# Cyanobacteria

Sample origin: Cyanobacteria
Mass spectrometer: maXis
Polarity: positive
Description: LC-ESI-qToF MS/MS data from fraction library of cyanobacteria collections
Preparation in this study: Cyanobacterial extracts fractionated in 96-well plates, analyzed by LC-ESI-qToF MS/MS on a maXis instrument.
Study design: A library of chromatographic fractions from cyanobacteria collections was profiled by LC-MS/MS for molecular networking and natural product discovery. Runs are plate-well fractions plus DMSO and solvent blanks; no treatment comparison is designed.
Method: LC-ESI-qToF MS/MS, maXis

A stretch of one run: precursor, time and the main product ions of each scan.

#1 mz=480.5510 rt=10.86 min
productMz 126.068; rel_int 11
productMz 206.039; rel_int 19
productMz 229.271; rel_int 9
productMz 251.164; rel_int 8
productMz 254.280; rel_int 8
productMz 255.309; rel_int 8
productMz 270.308; rel_int 7
productMz 296.287; rel_int 7
productMz 316.146; rel_int 9
productMz 441.298; rel_int 72
productMz 442.301; rel_int 14
productMz 443.280; rel_int 8
productMz 478.536; rel_int 12
productMz 480.549; rel_int 100

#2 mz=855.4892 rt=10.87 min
productMz 226.948; rel_int 28
productMz 243.940; rel_int 12
productMz 391.246; rel_int 8
productMz 400.234; rel_int 9
productMz 430.910; rel_int 9
productMz 438.499; rel_int 7
productMz 441.297; rel_int 100
productMz 442.299; rel_int 27
productMz 540.901; rel_int 8
productMz 629.473; rel_int 31
productMz 839.481; rel_int 8
productMz 853.541; rel_int 14
productMz 853.596; rel_int 8
productMz 855.501; rel_int 21

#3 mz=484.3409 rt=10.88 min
productMz 172.115; rel_int 5
productMz 188.053; rel_int 5
productMz 206.042; rel_int 100
productMz 207.041; rel_int 12
productMz 220.180; rel_int 4
productMz 226.950; rel_int 4
productMz 441.299; rel_int 36
productMz 442.299; rel_int 28
productMz 450.229; rel_int 5
productMz 481.551; rel_int 18
productMz 482.293; rel_int 9
productMz 482.530; rel_int 14
productMz 482.805; rel_int 6
productMz 484.340; rel_int 34

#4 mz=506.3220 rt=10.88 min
productMz 165.086; rel_int 32
productMz 185.889; rel_int 30
productMz 228.023; rel_int 50
productMz 238.259; rel_int 33
productMz 256.296; rel_int 29
productMz 270.314; rel_int 30
productMz 371.169; rel_int 31
productMz 390.986; rel_int 30
productMz 425.144; rel_int 28
productMz 435.333; rel_int 30
productMz 441.301; rel_int 95
productMz 441.847; rel_int 28
productMz 442.309; rel_int 56
productMz 506.319; rel_int 100

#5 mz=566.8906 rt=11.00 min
productMz 105.068; rel_int 12
productMz 158.962; rel_int 30
productMz 226.952; rel_int 91
productMz 241.132; rel_int 16
productMz 282.277; rel_int 12
productMz 287.138; rel_int 31
productMz 288.139; rel_int 16
productMz 294.941; rel_int 35
productMz 309.858; rel_int 13
productMz 362.929; rel_int 100
productMz 363.933; rel_int 18
productMz 430.912; rel_int 94
productMz 498.903; rel_int 13
productMz 564.319; rel_int 18

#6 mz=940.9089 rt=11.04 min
productMz 226.952; rel_int 36
productMz 362.926; rel_int 12
productMz 522.599; rel_int 100
productMz 523.594; rel_int 39
productMz 524.604; rel_int 10
productMz 566.889; rel_int 12
productMz 634.883; rel_int 9
productMz 702.859; rel_int 11
productMz 877.481; rel_int 12
productMz 878.484; rel_int 11
productMz 882.689; rel_int 9
productMz 937.582; rel_int 41
productMz 938.605; rel_int 16
productMz 938.674; rel_int 10

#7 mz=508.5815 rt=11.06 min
productMz 173.038; rel_int 5
productMz 243.116; rel_int 6
productMz 270.318; rel_int 4
productMz 306.894; rel_int 4
productMz 362.941; rel_int 4
productMz 370.173; rel_int 4
productMz 370.889; rel_int 4
productMz 441.229; rel_int 4
productMz 441.295; rel_int 23
productMz 442.298; rel_int 4
productMz 457.331; rel_int 4
productMz 465.020; rel_int 4
productMz 506.391; rel_int 8
productMz 508.580; rel_int 100

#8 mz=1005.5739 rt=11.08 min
productMz 226.951; rel_int 44
productMz 295.092; rel_int 10
productMz 388.836; rel_int 9
productMz 430.922; rel_int 11
productMz 587.540; rel_int 12
productMz 600.844; rel_int 10
productMz 662.836; rel_int 10
productMz 702.860; rel_int 13
productMz 777.560; rel_int 10
productMz 913.595; rel_int 9
productMz 937.585; rel_int 100
productMz 938.586; rel_int 93
productMz 939.604; rel_int 28
productMz 940.587; rel_int 15

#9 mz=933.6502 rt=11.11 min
productMz 226.955; rel_int 100
productMz 311.929; rel_int 27
productMz 441.302; rel_int 42
productMz 456.835; rel_int 41
productMz 494.563; rel_int 27
productMz 522.604; rel_int 57
productMz 524.840; rel_int 28
productMz 566.909; rel_int 47
productMz 711.280; rel_int 33
productMz 728.776; rel_int 50
productMz 768.168; rel_int 26
productMz 775.546; rel_int 29
productMz 796.790; rel_int 40
productMz 933.651; rel_int 48

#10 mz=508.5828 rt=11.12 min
productMz 161.136; rel_int 4
productMz 184.882; rel_int 4
productMz 226.249; rel_int 4
productMz 285.913; rel_int 4
productMz 306.884; rel_int 3
productMz 335.326; rel_int 3
productMz 371.177; rel_int 3
productMz 414.770; rel_int 5
productMz 439.151; rel_int 4
productMz 441.298; rel_int 16
productMz 505.469; rel_int 4
productMz 505.824; rel_int 4
productMz 506.318; rel_int 4
productMz 508.580; rel_int 100

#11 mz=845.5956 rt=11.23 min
productMz 158.962; rel_int 10
productMz 226.952; rel_int 35
productMz 264.198; rel_int 10
productMz 396.211; rel_int 12
productMz 430.906; rel_int 19
productMz 518.294; rel_int 11
productMz 713.384; rel_int 15
productMz 807.497; rel_int 11
productMz 834.585; rel_int 11
productMz 841.547; rel_int 12
productMz 842.544; rel_int 14
productMz 842.621; rel_int 25
productMz 843.492; rel_int 16
productMz 845.598; rel_int 100

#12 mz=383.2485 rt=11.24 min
productMz 142.942; rel_int 6
productMz 217.102; rel_int 11
productMz 231.124; rel_int 7
productMz 245.130; rel_int 8
productMz 259.147; rel_int 12
productMz 261.141; rel_int 8
productMz 275.163; rel_int 6
productMz 315.210; rel_int 17
productMz 316.214; rel_int 7
productMz 317.210; rel_int 8
productMz 342.220; rel_int 100
productMz 343.221; rel_int 21
productMz 344.221; rel_int 34
productMz 345.221; rel_int 14

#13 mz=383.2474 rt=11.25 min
productMz 205.082; rel_int 9
productMz 217.099; rel_int 16
productMz 228.088; rel_int 10
productMz 245.134; rel_int 15
productMz 247.131; rel_int 13
productMz 259.089; rel_int 9
productMz 259.148; rel_int 9
productMz 315.208; rel_int 15
productMz 317.207; rel_int 9
productMz 340.349; rel_int 11
productMz 342.220; rel_int 100
productMz 343.224; rel_int 26
productMz 344.220; rel_int 39
productMz 345.223; rel_int 25

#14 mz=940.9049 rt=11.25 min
productMz 158.967; rel_int 11
productMz 226.951; rel_int 29
productMz 430.912; rel_int 13
productMz 498.900; rel_int 14
productMz 522.596; rel_int 100
productMz 523.601; rel_int 22
productMz 524.604; rel_int 12
productMz 566.888; rel_int 14
productMz 634.870; rel_int 13
productMz 643.695; rel_int 10
productMz 744.363; rel_int 10
productMz 905.484; rel_int 10
productMz 937.582; rel_int 15
productMz 938.602; rel_int 15

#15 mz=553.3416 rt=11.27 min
productMz 226.949; rel_int 7
productMz 329.211; rel_int 5
productMz 441.223; rel_int 4
productMz 441.294; rel_int 4
productMz 442.216; rel_int 5
productMz 475.335; rel_int 4
productMz 497.280; rel_int 100
productMz 498.284; rel_int 30
productMz 499.282; rel_int 18
productMz 506.312; rel_int 4
productMz 509.573; rel_int 4
productMz 550.626; rel_int 11
productMz 551.368; rel_int 6
productMz 551.633; rel_int 5

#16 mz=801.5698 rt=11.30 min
productMz 158.962; rel_int 10
productMz 226.953; rel_int 32
productMz 346.909; rel_int 8
productMz 362.925; rel_int 10
productMz 381.339; rel_int 8
productMz 420.821; rel_int 9
productMz 430.920; rel_int 13
productMz 435.218; rel_int 7
productMz 441.293; rel_int 12
productMz 498.897; rel_int 10
productMz 566.891; rel_int 11
productMz 594.822; rel_int 7
productMz 688.402; rel_int 10
productMz 801.574; rel_int 100

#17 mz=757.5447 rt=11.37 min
productMz 226.951; rel_int 18
productMz 228.215; rel_int 6
productMz 310.209; rel_int 5
productMz 362.926; rel_int 7
productMz 401.283; rel_int 5
productMz 426.201; rel_int 6
productMz 452.311; rel_int 8
productMz 454.769; rel_int 6
productMz 488.891; rel_int 6
productMz 624.845; rel_int 5
productMz 652.442; rel_int 6
productMz 754.832; rel_int 6
productMz 755.822; rel_int 5
productMz 757.545; rel_int 100

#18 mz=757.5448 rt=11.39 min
productMz 174.963; rel_int 7
productMz 226.954; rel_int 35
productMz 352.811; rel_int 7
productMz 362.936; rel_int 9
productMz 420.880; rel_int 8
productMz 430.918; rel_int 12
productMz 488.902; rel_int 7
productMz 490.871; rel_int 9
productMz 496.541; rel_int 7
productMz 525.394; rel_int 7
productMz 624.836; rel_int 7
productMz 713.397; rel_int 9
productMz 754.059; rel_int 7
productMz 757.547; rel_int 100

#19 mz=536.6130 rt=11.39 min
productMz 142.938; rel_int 15
productMz 185.075; rel_int 10
productMz 223.056; rel_int 11
productMz 226.949; rel_int 16
productMz 242.259; rel_int 12
productMz 381.791; rel_int 10
productMz 437.848; rel_int 10
productMz 441.296; rel_int 16
productMz 469.321; rel_int 11
productMz 490.814; rel_int 10
productMz 533.373; rel_int 15
productMz 534.386; rel_int 12
productMz 534.595; rel_int 16
productMz 536.617; rel_int 100

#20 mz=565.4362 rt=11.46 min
productMz 105.070; rel_int 8
productMz 137.132; rel_int 6
productMz 158.964; rel_int 24
productMz 214.964; rel_int 5
productMz 226.953; rel_int 27
productMz 269.126; rel_int 6
productMz 287.138; rel_int 100
productMz 288.142; rel_int 19
productMz 294.940; rel_int 9
productMz 362.926; rel_int 27
productMz 430.918; rel_int 24
productMz 469.328; rel_int 6
productMz 563.432; rel_int 9
productMz 565.435; rel_int 10

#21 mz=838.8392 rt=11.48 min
productMz 158.963; rel_int 38
productMz 226.950; rel_int 100
productMz 294.934; rel_int 24
productMz 362.924; rel_int 39
productMz 430.913; rel_int 72
productMz 431.917; rel_int 18
productMz 442.292; rel_int 17
productMz 498.904; rel_int 25
productMz 523.590; rel_int 17
productMz 566.888; rel_int 71
productMz 634.878; rel_int 34
productMz 635.884; rel_int 16
productMz 702.866; rel_int 58
productMz 770.851; rel_int 16

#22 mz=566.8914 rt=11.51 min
productMz 105.067; rel_int 12
productMz 158.965; rel_int 29
productMz 226.950; rel_int 97
productMz 227.007; rel_int 9
productMz 287.138; rel_int 92
productMz 288.140; rel_int 25
productMz 294.936; rel_int 28
productMz 362.925; rel_int 100
productMz 363.929; rel_int 21
productMz 430.911; rel_int 73
productMz 431.909; rel_int 9
productMz 432.920; rel_int 10
productMz 498.902; rel_int 10
productMz 564.606; rel_int 17

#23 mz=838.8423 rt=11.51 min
productMz 158.967; rel_int 17
productMz 161.138; rel_int 11
productMz 226.952; rel_int 100
productMz 227.954; rel_int 12
productMz 362.934; rel_int 11
productMz 398.821; rel_int 11
productMz 430.919; rel_int 30
productMz 566.885; rel_int 27
productMz 567.878; rel_int 11
productMz 634.874; rel_int 29
productMz 636.405; rel_int 14
productMz 672.489; rel_int 11
productMz 702.860; rel_int 17
productMz 770.852; rel_int 11

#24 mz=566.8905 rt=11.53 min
productMz 158.964; rel_int 24
productMz 226.839; rel_int 9
productMz 226.951; rel_int 100
productMz 242.099; rel_int 7
productMz 287.137; rel_int 77
productMz 288.140; rel_int 27
productMz 294.938; rel_int 25
productMz 362.925; rel_int 84
productMz 364.925; rel_int 9
productMz 430.912; rel_int 61
productMz 431.919; rel_int 8
productMz 556.372; rel_int 7
productMz 563.432; rel_int 9
productMz 564.608; rel_int 8

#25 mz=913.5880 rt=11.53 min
productMz 226.950; rel_int 21
productMz 284.276; rel_int 12
productMz 300.150; rel_int 12
productMz 352.921; rel_int 11
productMz 362.928; rel_int 11
productMz 493.345; rel_int 13
productMz 494.562; rel_int 27
productMz 632.448; rel_int 11
productMz 659.361; rel_int 15
productMz 782.396; rel_int 13
productMz 834.290; rel_int 11
productMz 853.683; rel_int 12
productMz 911.581; rel_int 13
productMz 913.587; rel_int 100

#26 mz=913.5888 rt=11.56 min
productMz 146.120; rel_int 7
productMz 158.963; rel_int 13
productMz 208.951; rel_int 7
productMz 226.955; rel_int 28
productMz 270.983; rel_int 9
productMz 494.564; rel_int 29
productMz 495.570; rel_int 8
productMz 589.237; rel_int 7
productMz 631.319; rel_int 7
productMz 657.355; rel_int 6
productMz 659.352; rel_int 7
productMz 685.424; rel_int 7
productMz 910.153; rel_int 6
productMz 913.586; rel_int 100

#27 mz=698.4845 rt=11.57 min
productMz 158.961; rel_int 13
productMz 226.088; rel_int 10
productMz 226.952; rel_int 100
productMz 277.144; rel_int 13
productMz 294.935; rel_int 9
productMz 362.923; rel_int 32
productMz 430.912; rel_int 37
productMz 458.384; rel_int 9
productMz 498.903; rel_int 12
productMz 566.889; rel_int 33
productMz 615.506; rel_int 13
productMz 631.519; rel_int 9
productMz 634.395; rel_int 11
productMz 698.478; rel_int 45

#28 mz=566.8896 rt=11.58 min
productMz 90.976; rel_int 17
productMz 158.963; rel_int 19
productMz 226.951; rel_int 100
productMz 227.956; rel_int 11
productMz 271.140; rel_int 9
productMz 287.141; rel_int 21
productMz 291.160; rel_int 9
productMz 294.937; rel_int 30
productMz 362.927; rel_int 51
productMz 363.922; rel_int 14
productMz 430.913; rel_int 44
productMz 497.272; rel_int 12
productMz 564.331; rel_int 10
productMz 564.616; rel_int 16

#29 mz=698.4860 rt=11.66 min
productMz 171.107; rel_int 10
productMz 215.131; rel_int 9
productMz 226.952; rel_int 100
productMz 362.927; rel_int 22
productMz 427.283; rel_int 10
productMz 430.917; rel_int 56
productMz 498.903; rel_int 13
productMz 538.881; rel_int 11
productMz 566.888; rel_int 38
productMz 616.526; rel_int 11
productMz 634.409; rel_int 16
productMz 634.874; rel_int 10
productMz 634.926; rel_int 10
productMz 698.486; rel_int 55

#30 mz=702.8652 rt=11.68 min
productMz 158.964; rel_int 42
productMz 226.951; rel_int 100
productMz 362.929; rel_int 44
productMz 430.915; rel_int 80
productMz 498.907; rel_int 34
productMz 561.358; rel_int 9
productMz 566.890; rel_int 24
productMz 567.899; rel_int 14
productMz 634.393; rel_int 13
productMz 636.419; rel_int 15
productMz 698.999; rel_int 9
productMz 699.481; rel_int 16
productMz 699.988; rel_int 9
productMz 700.602; rel_int 13

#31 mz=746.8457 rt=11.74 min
productMz 158.965; rel_int 21
productMz 200.946; rel_int 18
productMz 226.951; rel_int 17
productMz 255.104; rel_int 12
productMz 270.319; rel_int 11
productMz 320.914; rel_int 12
productMz 333.199; rel_int 11
productMz 362.931; rel_int 13
productMz 430.899; rel_int 15
productMz 475.935; rel_int 12
productMz 709.381; rel_int 100
productMz 710.384; rel_int 26
productMz 744.836; rel_int 23
productMz 746.842; rel_int 40

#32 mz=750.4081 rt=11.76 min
productMz 158.963; rel_int 12
productMz 240.980; rel_int 13
productMz 293.958; rel_int 12
productMz 362.923; rel_int 20
productMz 495.571; rel_int 18
productMz 553.401; rel_int 12
productMz 664.427; rel_int 12
productMz 694.395; rel_int 12
productMz 709.379; rel_int 100
productMz 710.381; rel_int 63
productMz 711.380; rel_int 44
productMz 712.381; rel_int 19
productMz 746.840; rel_int 18
productMz 747.846; rel_int 25

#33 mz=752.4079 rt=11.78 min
productMz 158.968; rel_int 25
productMz 174.149; rel_int 10
productMz 241.044; rel_int 10
productMz 273.178; rel_int 9
productMz 362.925; rel_int 12
productMz 693.352; rel_int 15
productMz 694.357; rel_int 12
productMz 709.375; rel_int 100
productMz 710.377; rel_int 48
productMz 711.375; rel_int 63
productMz 712.378; rel_int 17
productMz 749.546; rel_int 10
productMz 750.407; rel_int 17
productMz 750.485; rel_int 14

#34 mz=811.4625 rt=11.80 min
productMz 226.953; rel_int 16
productMz 447.891; rel_int 7
productMz 458.278; rel_int 6
productMz 530.306; rel_int 17
productMz 531.307; rel_int 14
productMz 555.220; rel_int 23
productMz 556.221; rel_int 6
productMz 583.249; rel_int 16
productMz 584.248; rel_int 14
productMz 770.834; rel_int 7
productMz 808.525; rel_int 21
productMz 809.428; rel_int 15
productMz 809.529; rel_int 19
productMz 811.456; rel_int 100

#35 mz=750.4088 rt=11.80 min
productMz 226.952; rel_int 11
productMz 494.558; rel_int 8
productMz 686.259; rel_int 5
productMz 693.345; rel_int 13
productMz 709.154; rel_int 6
productMz 709.375; rel_int 100
productMz 710.378; rel_int 38
productMz 711.377; rel_int 64
productMz 712.383; rel_int 23
productMz 746.838; rel_int 11
productMz 747.556; rel_int 6
productMz 747.846; rel_int 10
productMz 748.848; rel_int 8
productMz 750.401; rel_int 6

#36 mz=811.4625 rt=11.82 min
productMz 146.116; rel_int 5
productMz 158.967; rel_int 5
productMz 226.951; rel_int 11
productMz 270.984; rel_int 4
productMz 301.209; rel_int 4
productMz 531.314; rel_int 5
productMz 555.222; rel_int 16
productMz 556.232; rel_int 7
productMz 583.255; rel_int 15
productMz 584.255; rel_int 5
productMz 808.529; rel_int 18
productMz 809.452; rel_int 17
productMz 809.529; rel_int 20
productMz 811.462; rel_int 100

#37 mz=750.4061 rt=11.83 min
productMz 158.965; rel_int 4
productMz 226.952; rel_int 15
productMz 518.938; rel_int 4
productMz 654.329; rel_int 4
productMz 694.357; rel_int 8
productMz 695.348; rel_int 5
productMz 709.380; rel_int 100
productMz 710.386; rel_int 71
productMz 711.377; rel_int 54
productMz 712.383; rel_int 24
productMz 713.389; rel_int 9
productMz 746.846; rel_int 5
productMz 747.562; rel_int 6
productMz 747.841; rel_int 10

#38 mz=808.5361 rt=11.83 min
productMz 146.116; rel_int 54
productMz 216.935; rel_int 28
productMz 226.951; rel_int 100
productMz 243.940; rel_int 43
productMz 330.823; rel_int 33
productMz 370.227; rel_int 31
productMz 430.918; rel_int 80
productMz 530.308; rel_int 87
productMz 540.342; rel_int 30
productMz 566.896; rel_int 48
productMz 677.776; rel_int 44
productMz 732.768; rel_int 31
productMz 738.971; rel_int 32
productMz 808.530; rel_int 83

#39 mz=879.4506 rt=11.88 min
productMz 158.962; rel_int 16
productMz 226.950; rel_int 28
productMz 362.929; rel_int 15
productMz 522.611; rel_int 16
productMz 555.226; rel_int 16
productMz 583.254; rel_int 33
productMz 584.263; rel_int 13
productMz 809.449; rel_int 26
productMz 811.466; rel_int 100
productMz 812.462; rel_int 23
productMz 813.467; rel_int 16
productMz 877.435; rel_int 12
productMz 877.599; rel_int 13
productMz 879.454; rel_int 56

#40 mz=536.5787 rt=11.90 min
productMz 284.296; rel_int 26
productMz 284.334; rel_int 12
productMz 285.303; rel_int 24
productMz 407.212; rel_int 8
productMz 441.297; rel_int 7
productMz 446.240; rel_int 7
productMz 473.358; rel_int 10
productMz 492.546; rel_int 22
productMz 495.310; rel_int 12
productMz 507.261; rel_int 9
productMz 533.336; rel_int 19
productMz 534.545; rel_int 8
productMz 534.596; rel_int 8
productMz 536.579; rel_int 100

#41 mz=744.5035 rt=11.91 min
productMz 158.962; rel_int 21
productMz 200.951; rel_int 10
productMz 226.956; rel_int 11
productMz 236.141; rel_int 9
productMz 286.182; rel_int 10
productMz 337.926; rel_int 10
productMz 488.266; rel_int 13
productMz 515.303; rel_int 10
productMz 516.287; rel_int 13
productMz 629.025; rel_int 9
productMz 709.382; rel_int 100
productMz 738.597; rel_int 10
productMz 741.500; rel_int 10
productMz 744.498; rel_int 19

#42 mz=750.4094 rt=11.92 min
productMz 226.950; rel_int 1
productMz 653.312; rel_int 1
productMz 654.310; rel_int 1
productMz 693.347; rel_int 4
productMz 694.345; rel_int 1
productMz 695.353; rel_int 2
productMz 709.380; rel_int 100
productMz 710.383; rel_int 51
productMz 711.379; rel_int 48
productMz 712.382; rel_int 22
productMz 713.385; rel_int 3
productMz 714.391; rel_int 1
productMz 747.846; rel_int 1
productMz 750.406; rel_int 3

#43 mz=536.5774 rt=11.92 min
productMz 255.293; rel_int 7
productMz 282.280; rel_int 10
productMz 284.295; rel_int 38
productMz 285.294; rel_int 10
productMz 430.899; rel_int 8
productMz 433.210; rel_int 6
productMz 492.550; rel_int 15
productMz 533.316; rel_int 7
productMz 533.533; rel_int 6
productMz 533.572; rel_int 7
productMz 533.826; rel_int 7
productMz 534.467; rel_int 7
productMz 534.566; rel_int 7
productMz 536.575; rel_int 100

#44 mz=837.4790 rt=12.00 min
productMz 119.101; rel_int 13
productMz 158.967; rel_int 19
productMz 226.952; rel_int 100
productMz 362.923; rel_int 26
productMz 430.914; rel_int 20
productMz 498.903; rel_int 12
productMz 566.886; rel_int 46
productMz 613.480; rel_int 24
productMz 634.876; rel_int 19
productMz 662.327; rel_int 12
productMz 702.870; rel_int 28
productMz 703.854; rel_int 16
productMz 835.471; rel_int 21
productMz 837.479; rel_int 33

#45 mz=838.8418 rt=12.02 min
productMz 158.964; rel_int 20
productMz 226.952; rel_int 100
productMz 227.954; rel_int 18
productMz 362.926; rel_int 16
productMz 430.911; rel_int 25
productMz 566.893; rel_int 38
productMz 583.248; rel_int 14
productMz 609.887; rel_int 9
productMz 613.477; rel_int 21
productMz 634.875; rel_int 19
productMz 637.391; rel_int 10
productMz 637.431; rel_int 14
productMz 702.870; rel_int 26
productMz 775.536; rel_int 17

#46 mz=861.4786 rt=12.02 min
productMz 176.126; rel_int 9
productMz 226.953; rel_int 26
productMz 226.989; rel_int 9
productMz 242.936; rel_int 9
productMz 441.299; rel_int 13
productMz 522.605; rel_int 13
productMz 583.254; rel_int 42
productMz 584.258; rel_int 19
productMz 585.264; rel_int 12
productMz 606.250; rel_int 9
productMz 607.248; rel_int 15
productMz 857.562; rel_int 10
productMz 859.554; rel_int 10
productMz 861.479; rel_int 100

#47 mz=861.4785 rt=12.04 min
productMz 131.009; rel_int 9
productMz 226.952; rel_int 16
productMz 329.030; rel_int 8
productMz 430.919; rel_int 10
productMz 449.353; rel_int 8
productMz 583.248; rel_int 31
productMz 584.253; rel_int 17
productMz 606.244; rel_int 10
productMz 607.245; rel_int 8
productMz 608.908; rel_int 9
productMz 660.422; rel_int 8
productMz 720.338; rel_int 8
productMz 775.532; rel_int 8
productMz 861.477; rel_int 100

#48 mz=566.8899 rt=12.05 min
productMz 90.982; rel_int 11
productMz 158.966; rel_int 28
productMz 159.974; rel_int 8
productMz 198.159; rel_int 9
productMz 226.951; rel_int 100
productMz 227.953; rel_int 16
productMz 282.312; rel_int 12
productMz 294.944; rel_int 22
productMz 362.928; rel_int 54
productMz 365.977; rel_int 10
productMz 430.913; rel_int 26
productMz 492.595; rel_int 9
productMz 564.488; rel_int 11
productMz 564.654; rel_int 16

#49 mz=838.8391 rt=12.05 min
productMz 158.963; rel_int 21
productMz 226.950; rel_int 100
productMz 362.927; rel_int 39
productMz 363.930; rel_int 15
productMz 430.917; rel_int 58
productMz 566.892; rel_int 22
productMz 583.250; rel_int 13
productMz 613.479; rel_int 26
productMz 614.478; rel_int 21
productMz 634.867; rel_int 30
productMz 702.865; rel_int 28
productMz 775.538; rel_int 44
productMz 798.317; rel_int 13
productMz 835.564; rel_int 38

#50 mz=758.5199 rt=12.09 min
productMz 226.949; rel_int 15
productMz 344.215; rel_int 15
productMz 430.913; rel_int 22
productMz 458.288; rel_int 43
productMz 459.295; rel_int 19
productMz 522.601; rel_int 13
productMz 522.737; rel_int 12
productMz 530.312; rel_int 100
productMz 531.316; rel_int 29
productMz 532.315; rel_int 27
productMz 713.383; rel_int 25
productMz 755.821; rel_int 13
productMz 756.523; rel_int 21
productMz 758.521; rel_int 81

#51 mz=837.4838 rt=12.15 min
productMz 158.961; rel_int 22
productMz 226.950; rel_int 100
productMz 362.925; rel_int 45
productMz 430.917; rel_int 14
productMz 498.904; rel_int 16
productMz 566.893; rel_int 27
productMz 568.911; rel_int 14
productMz 601.286; rel_int 12
productMz 613.477; rel_int 21
productMz 614.477; rel_int 16
productMz 615.501; rel_int 14
productMz 634.878; rel_int 33
productMz 702.860; rel_int 28
productMz 837.476; rel_int 19

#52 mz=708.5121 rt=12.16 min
productMz 158.960; rel_int 21
productMz 344.222; rel_int 22
productMz 439.207; rel_int 17
productMz 495.263; rel_int 100
productMz 496.271; rel_int 31
productMz 497.285; rel_int 18
productMz 551.328; rel_int 56
productMz 552.331; rel_int 21
productMz 553.323; rel_int 18
productMz 607.378; rel_int 17
productMz 663.448; rel_int 51
productMz 664.457; rel_int 40
productMz 705.460; rel_int 23
productMz 708.509; rel_int 80

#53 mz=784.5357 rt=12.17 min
productMz 122.094; rel_int 22
productMz 123.092; rel_int 13
productMz 226.952; rel_int 29
productMz 344.220; rel_int 14
productMz 458.285; rel_int 46
productMz 459.288; rel_int 17
productMz 530.309; rel_int 76
productMz 531.310; rel_int 27
productMz 532.300; rel_int 13
productMz 650.429; rel_int 10
productMz 685.438; rel_int 30
productMz 712.505; rel_int 10
productMz 781.497; rel_int 23
productMz 784.528; rel_int 100

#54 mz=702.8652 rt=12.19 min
productMz 158.963; rel_int 25
productMz 226.952; rel_int 100
productMz 362.924; rel_int 24
productMz 430.914; rel_int 92
productMz 431.911; rel_int 11
productMz 495.259; rel_int 9
productMz 498.899; rel_int 20
productMz 551.320; rel_int 8
productMz 566.889; rel_int 13
productMz 657.493; rel_int 9
productMz 663.446; rel_int 13
productMz 685.424; rel_int 9
productMz 699.505; rel_int 8
productMz 700.439; rel_int 10

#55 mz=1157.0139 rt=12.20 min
productMz 226.949; rel_int 8
productMz 362.930; rel_int 15
productMz 389.328; rel_int 5
productMz 494.566; rel_int 100
productMz 495.566; rel_int 39
productMz 496.570; rel_int 13
productMz 498.911; rel_int 8
productMz 685.433; rel_int 8
productMz 812.474; rel_int 8
productMz 890.527; rel_int 6
productMz 893.311; rel_int 7
productMz 1016.403; rel_int 9
productMz 1153.406; rel_int 9
productMz 1157.007; rel_int 11

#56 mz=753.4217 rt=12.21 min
productMz 226.951; rel_int 29
productMz 430.915; rel_int 9
productMz 685.435; rel_int 100
productMz 686.440; rel_int 39
productMz 687.436; rel_int 15
productMz 694.359; rel_int 19
productMz 695.348; rel_int 11
productMz 709.381; rel_int 82
productMz 710.384; rel_int 54
productMz 711.380; rel_int 54
productMz 712.386; rel_int 15
productMz 713.385; rel_int 21
productMz 750.400; rel_int 11
productMz 753.417; rel_int 14

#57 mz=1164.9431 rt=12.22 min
productMz 158.969; rel_int 5
productMz 226.952; rel_int 37
productMz 362.921; rel_int 5
productMz 430.934; rel_int 6
productMz 498.900; rel_int 8
productMz 508.545; rel_int 10
productMz 509.543; rel_int 6
productMz 554.213; rel_int 6
productMz 660.827; rel_int 6
productMz 663.477; rel_int 7
productMz 685.436; rel_int 100
productMz 686.440; rel_int 35
productMz 687.446; rel_int 7
productMz 726.447; rel_int 5

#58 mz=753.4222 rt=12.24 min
productMz 226.975; rel_int 12
productMz 430.970; rel_int 11
productMz 530.363; rel_int 8
productMz 685.508; rel_int 100
productMz 686.513; rel_int 46
productMz 687.527; rel_int 25
productMz 694.405; rel_int 8
productMz 702.935; rel_int 9
productMz 709.458; rel_int 75
productMz 710.461; rel_int 55
productMz 711.456; rel_int 79
productMz 712.457; rel_int 38
productMz 713.455; rel_int 14
productMz 751.599; rel_int 9

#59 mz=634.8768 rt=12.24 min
productMz 158.982; rel_int 85
productMz 226.975; rel_int 100
productMz 271.009; rel_int 11
productMz 274.282; rel_int 12
productMz 294.969; rel_int 14
productMz 362.965; rel_int 87
productMz 363.973; rel_int 18
productMz 430.960; rel_int 58
productMz 431.967; rel_int 13
productMz 432.959; rel_int 12
productMz 498.952; rel_int 21
productMz 536.624; rel_int 13
productMz 566.410; rel_int 10
productMz 569.427; rel_int 14

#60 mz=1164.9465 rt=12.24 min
productMz 226.976; rel_int 24
productMz 227.023; rel_int 9
productMz 362.967; rel_int 10
productMz 397.296; rel_int 11
productMz 430.964; rel_int 14
productMz 498.957; rel_int 11
productMz 676.973; rel_int 9
productMz 685.510; rel_int 100
productMz 686.517; rel_int 68
productMz 687.520; rel_int 27
productMz 726.534; rel_int 9
productMz 847.403; rel_int 9
productMz 1051.825; rel_int 10
productMz 1119.937; rel_int 11

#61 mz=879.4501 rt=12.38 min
productMz 118.151; rel_int 7
productMz 136.138; rel_int 7
productMz 227.003; rel_int 19
productMz 315.282; rel_int 6
productMz 363.010; rel_int 7
productMz 431.001; rel_int 17
productMz 473.007; rel_int 6
productMz 583.381; rel_int 20
productMz 745.003; rel_int 8
productMz 811.635; rel_int 100
productMz 812.640; rel_int 49
productMz 813.641; rel_int 23
productMz 814.632; rel_int 6
productMz 876.792; rel_int 7

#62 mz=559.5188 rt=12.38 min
productMz 159.025; rel_int 47
productMz 190.068; rel_int 59
productMz 227.003; rel_int 100
productMz 280.245; rel_int 56
productMz 289.961; rel_int 51
productMz 297.054; rel_int 49
productMz 354.972; rel_int 63
productMz 356.225; rel_int 49
productMz 381.308; rel_int 49
productMz 503.478; rel_int 53
productMz 516.627; rel_int 67
productMz 524.484; rel_int 73
productMz 539.436; rel_int 58
productMz 548.410; rel_int 55

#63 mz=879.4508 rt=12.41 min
productMz 158.991; rel_int 8
productMz 226.976; rel_int 16
productMz 232.971; rel_int 7
productMz 264.297; rel_int 8
productMz 362.961; rel_int 10
productMz 469.255; rel_int 7
productMz 555.277; rel_int 10
productMz 583.309; rel_int 17
productMz 584.320; rel_int 11
productMz 811.545; rel_int 100
productMz 812.547; rel_int 52
productMz 812.613; rel_int 9
productMz 813.548; rel_int 20
productMz 830.451; rel_int 9

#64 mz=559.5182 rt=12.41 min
productMz 209.002; rel_int 40
productMz 218.956; rel_int 57
productMz 226.981; rel_int 38
productMz 301.251; rel_int 41
productMz 362.960; rel_int 100
productMz 409.274; rel_int 49
productMz 420.921; rel_int 81
productMz 421.954; rel_int 51
productMz 491.401; rel_int 41
productMz 525.880; rel_int 40
productMz 555.596; rel_int 37
productMz 556.594; rel_int 59
productMz 557.549; rel_int 69
productMz 557.620; rel_int 48

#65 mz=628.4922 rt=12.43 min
productMz 185.884; rel_int 6
productMz 226.955; rel_int 12
productMz 249.098; rel_int 6
productMz 284.843; rel_int 7
productMz 341.361; rel_int 10
productMz 352.893; rel_int 12
productMz 404.310; rel_int 13
productMz 528.504; rel_int 7
productMz 559.369; rel_int 6
productMz 560.519; rel_int 6
productMz 561.461; rel_int 6
productMz 625.497; rel_int 10
productMz 625.632; rel_int 9
productMz 628.488; rel_int 100

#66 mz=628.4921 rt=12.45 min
productMz 158.980; rel_int 28
productMz 176.085; rel_int 100
productMz 177.095; rel_int 26
productMz 341.396; rel_int 44
productMz 352.933; rel_int 38
productMz 404.355; rel_int 46
productMz 442.365; rel_int 25
productMz 458.378; rel_int 23
productMz 488.966; rel_int 26
productMz 560.588; rel_int 23
productMz 624.676; rel_int 24
productMz 626.555; rel_int 32
productMz 626.726; rel_int 23
productMz 628.494; rel_int 42

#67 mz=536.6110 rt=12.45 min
productMz 109.112; rel_int 46
productMz 228.982; rel_int 47
productMz 239.263; rel_int 43
productMz 242.882; rel_int 44
productMz 250.189; rel_int 43
productMz 270.341; rel_int 42
productMz 282.350; rel_int 100
productMz 284.325; rel_int 78
productMz 285.318; rel_int 44
productMz 432.959; rel_int 63
productMz 441.365; rel_int 52
productMz 533.524; rel_int 44
productMz 533.913; rel_int 57
productMz 534.986; rel_int 42
